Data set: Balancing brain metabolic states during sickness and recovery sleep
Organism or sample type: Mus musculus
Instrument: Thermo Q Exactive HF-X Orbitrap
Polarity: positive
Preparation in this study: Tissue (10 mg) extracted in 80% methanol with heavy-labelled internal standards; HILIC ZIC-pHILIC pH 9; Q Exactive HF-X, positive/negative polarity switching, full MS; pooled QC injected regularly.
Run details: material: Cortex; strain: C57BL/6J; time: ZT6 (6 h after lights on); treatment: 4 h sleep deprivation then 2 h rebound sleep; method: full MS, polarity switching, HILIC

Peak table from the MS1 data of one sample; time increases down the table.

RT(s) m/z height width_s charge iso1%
563 210.0871 1.8e6 9 - -
563 214.0109 1.5e6 11 - -
563 175.0713 1.0e6 8 - -
563 405.0197 8.6e5 6 - -
563 285.1046 6.9e5 7 - -
563 74.0228 5.5e5 7 - -
564 238.0447 3.3e6 11 - -
564 184.0923 2.8e6 7 - -
564 168.0435 1.5e6 8 - -
564 252.1075 1.2e6 10 - -
564 309.1285 1.1e6 7 - -
564 176.0452 1.1e6 12 - -
564 158.0496 9.7e5 9 - -
564 373.0847 9.0e5 9 - -
564 228.1107 8.7e5 6 - -
564 176.0696 7.5e5 13 - -
564 176.7365 6.7e5 10 - -
564 175.3776 6.5e5 10 - -
564 134.4972 4.0e5 8 - -
565 181.1083 8.3e5 8 - -
565 323.0015 7.6e5 9 - -
565 275.0521 7.2e5 10 - -
565 114.0605 6.2e5 7 - -
565 213.0939 4.1e5 8 - -
565 395.1605 3.4e5 15 - -
565 310.0082 3.3e5 6 - -
566 171.1127 4.1e6 100 - -
566 150.0760 7.0e5 8 - -
566 488.3939 6.3e5 34 - -
566 158.0487 6.3e5 6 - -
566 396.0622 5.2e5 6 - -
566 340.0274 3.0e5 4 - -
568 194.0844 5.2e6 36 - -
568 325.1059 1.1e6 8 - -
568 212.1001 6.8e5 21 - -
568 388.0765 5.5e5 4 - -
568 206.0551 5.4e5 17 - -
568 345.1402 5.0e5 7 - -
568 330.0725 4.9e5 8 - -
568 412.0218 3.0e5 4 - -
569 159.0763 4.2e6 3 - -
569 384.1145 3.7e6 8 1 13
569 195.0028 3.0e6 8 - -
569 249.0632 1.7e6 13 - -
569 335.0634 1.1e6 8 - -
569 252.0723 3.6e5 7 - -
569 416.0533 3.3e5 7 - -
569 517.4287 3.0e5 33 - -
570 278.0632 1.8e6 7 - -
570 302.0632 1.5e6 9 - -
570 164.0917 1.1e6 9 - -
570 248.0527 8.8e5 6 - -
570 353.0200 7.8e5 7 - -
570 405.0010 7.0e5 6 - -
570 482.1975 7.0e5 8 - -
570 356.0866 5.6e5 8 - -
570 367.0161 5.6e5 7 - -
570 210.9768 4.6e5 4 - -
570 232.0368 3.1e5 9 - -
570 151.0964 3.0e5 82 - -
570 313.1754 2.9e5 31 - -
571 258.1099 4.1e6 7 - -
571 345.0342 3.5e6 7 1 5
571 140.0107 3.3e6 9 - -
571 190.0474 2.4e6 9 - -
571 152.1280 1.9e6 325 - -
571 250.9980 1.4e6 9 - -
571 458.0801 9.7e5 8 - -
571 126.0219 7.8e5 9 - -
571 115.0753 7.7e5 104 - -
571 320.0737 6.7e5 6 - -
571 212.1193 4.8e5 13 - -
571 155.0103 4.8e5 11 - -
571 348.9845 4.2e5 9 - -
571 276.0836 3.4e5 6 - -
571 430.0862 3.3e5 15 - -
572 231.0974 2.9e6 9 1 10
572 97.0284 2.4e6 4 1 8
572 284.0527 1.1e6 8 - -
572 271.1033 5.2e5 13 - -
572 519.0379 4.4e5 7 - -
572 179.0484 3.2e5 10 - -
572 505.0419 3.0e5 6 - -
573 497.0562 2.9e6 7 1 13
573 205.0818 2.0e6 9 - -
573 113.0709 1.8e6 8 - -
573 347.0245 1.5e6 9 - -
573 342.0692 9.1e5 10 - -
573 263.0871 7.9e5 7 - -
573 114.0550 6.9e5 12 - -
573 345.0712 6.4e5 13 - -
573 360.0602 6.3e5 8 - -
573 511.0960 5.5e5 9 - -
573 177.1000 4.9e5 7 - -
573 391.2836 4.6e5 61 - -
573 420.1624 4.2e5 13 - -
573 172.1161 3.6e5 85 - -
573 69.0285 2.9e5 7 - -
574 194.0845 5.5e6 16 - -
574 649.0783 2.0e6 7 1 21
574 112.0505 1.7e6 11 - -
574 245.5624 1.3e6 9 - -
574 378.0709 1.2e6 9 - -
574 106.0862 9.3e5 13 - -
574 264.0393 7.0e5 8 - -
574 813.1499 5.5e5 7 - -
574 671.0598 5.0e5 7 - -
574 70.0651 3.5e5 9 - -
575 97.0284 3.6e6 6 1 5
575 293.0975 1.5e6 8 1 11
575 516.4251 8.3e5 50 - -
575 360.1494 6.6e5 15 - -
575 284.2943 5.6e5 32 - -
575 501.0065 4.1e5 8 - -
577 336.1396 2.2e6 9 1 15
577 241.1543 4.7e5 95 - -
577 884.1134 4.0e5 4 - -
578 114.0661 5.2e6 6 - -
578 218.1134 9.1e5 9 - -
578 184.0946 5.4e5 19 - -
578 275.1346 3.3e5 8 - -
578 148.0968 3.1e5 82 - -
579 582.0601 8.1e5 8 - -
579 241.1208 5.0e5 8 - -
579 234.0768 4.6e5 18 - -
580 171.0052 3.2e6 8 - -
580 118.0790 2.0e6 29 - -
580 210.1335 9.0e5 94 - -
580 179.1290 5.1e5 8 - -
580 248.9823 4.1e5 6 - -
580 452.2167 3.6e5 8 - -
580 431.0722 3.0e5 8 - -
581 223.1187 6.2e6 9 1 11
581 118.0861 6.2e6 12 - -
581 121.0683 6.0e6 10 - -
581 134.0447 5.5e6 4 - -
581 224.1028 3.2e6 8 1 7
581 122.0811 3.1e6 23 - -
581 112.5550 2.5e6 8 - -
581 191.0661 2.0e6 8 - -
581 83.0603 1.7e6 13 - -
581 188.0317 1.5e6 8 - -
581 255.0642 1.4e6 9 - -
581 190.1072 1.4e6 253 - -
581 95.0603 8.8e5 10 - -
581 157.0738 8.1e5 7 - -
581 121.5700 7.4e5 8 - -
581 213.0947 5.6e5 73 - -
581 93.0447 5.3e5 8 - -
581 263.1111 3.9e5 6 - -
581 182.0560 3.8e5 9 - -
581 187.0712 3.0e5 7 - -
582 214.0907 4.4e6 88 1 7
582 262.1030 1.6e6 18 1 13
582 242.1264 1.3e6 8 1 11
582 260.0527 9.4e5 8 - -
582 270.1001 6.9e5 8 - -
582 630.0700 6.2e5 8 - -
582 207.1240 6.2e5 53 - -
582 771.1135 5.8e5 6 - -
582 848.2097 5.6e5 6 - -
582 176.0664 3.8e5 9 - -
582 112.0868 3.4e5 6 - -
582 155.0702 3.2e5 29 - -
583 138.0549 3.4e6 9 1 7
583 144.0655 1.3e6 9 - -
583 625.1146 8.8e5 8 - -
583 405.0088 7.7e5 8 - -
583 151.0753 5.5e5 13 - -
583 126.0549 5.2e5 15 - -
583 96.0443 4.9e5 10 - -
583 327.2525 4.3e5 37 - -
584 277.1390 5.6e6 9 1 12
584 204.0865 3.8e6 9 1 8
584 249.0450 2.2e6 9 - -
584 819.1233 1.1e6 7 1 29
584 234.0248 8.1e5 8 - -
584 616.0441 6.5e5 7 - -
584 131.0338 4.6e5 6 - -
584 166.0709 4.3e5 7 - -
584 452.1647 4.2e5 6 - -
584 216.0142 3.2e5 7 - -
584 129.1273 3.0e5 18 - -
585 136.0617 3.9e6 9 - -
585 290.0199 1.9e6 9 - -
585 213.0399 7.5e5 9 - -
585 483.0451 5.6e5 7 - -
585 634.1136 5.1e5 4 - -
585 195.0165 4.7e5 8 - -
585 445.0602 3.2e5 6 - -
585 168.0654 2.9e5 11 - -
585 168.1018 2.9e5 19 - -
587 194.0845 5.6e6 25 - -
587 135.1014 3.8e6 102 - -
587 615.1538 1.2e6 9 1 22
587 423.1301 1.2e6 8 - -
587 282.1179 8.6e5 10 - -
587 198.0759 5.9e5 8 - -
587 239.0312 5.6e5 9 - -
587 519.1262 3.0e5 8 - -
